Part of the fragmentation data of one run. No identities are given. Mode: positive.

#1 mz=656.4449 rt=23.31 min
very strong (50-100%): 656.445
weak (0-5%): 307.264,309.279,654.459

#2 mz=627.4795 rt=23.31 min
very strong (50-100%): 627.479
medium (5-20%): 625.438,625.939
weak (0-5%): 625.499

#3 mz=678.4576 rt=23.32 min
very strong (50-100%): 678.458
weak (0-5%): 309.278,340.357,611.412,612.420,676.445,676.468

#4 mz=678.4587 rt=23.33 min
very strong (50-100%): 678.458
weak (0-5%): 309.279,340.359,611.413,612.418,676.470

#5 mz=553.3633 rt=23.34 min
very strong (50-100%): 553.363
weak (0-5%): 552.390,552.892,553.443

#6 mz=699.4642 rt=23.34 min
very strong (50-100%): 699.464
strong (20-50%): 697.521
weak (0-5%): 309.279,633.426,633.928,634.432,634.933,664.441,664.944,665.450,665.951,666.455,697.449,697.957

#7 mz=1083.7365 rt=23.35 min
very strong (50-100%): 1083.735
weak (0-5%): 678.457,678.959,771.434,772.434,1015.722,1016.733,1081.784

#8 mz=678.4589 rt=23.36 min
very strong (50-100%): 678.459
weak (0-5%): 309.279

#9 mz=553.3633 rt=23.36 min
very strong (50-100%): 553.362
weak (0-5%): 552.391,552.892,553.444

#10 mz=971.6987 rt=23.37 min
very strong (50-100%): 971.699
weak (0-5%): 689.442,690.447,771.515

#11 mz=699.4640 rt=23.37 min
very strong (50-100%): 699.463
strong (20-50%): 697.520
weak (0-5%): 309.279,633.425,633.926,634.433,634.935,664.441,665.448,665.953,697.462

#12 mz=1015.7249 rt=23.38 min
very strong (50-100%): 1015.724
weak (0-5%): 733.468,734.473,805.489,815.547,945.682

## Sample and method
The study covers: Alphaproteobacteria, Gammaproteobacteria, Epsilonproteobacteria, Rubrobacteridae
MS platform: maXis
Material: bacterial cells
Extract: acetone extract of biomass
Method: C18 reversed phase, positive ESI, maXis QToF
Dataset: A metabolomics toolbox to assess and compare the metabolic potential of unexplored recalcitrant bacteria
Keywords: recalcitrant bacteria, marine bacteria, soil bacteria, novel bacteria species
Repository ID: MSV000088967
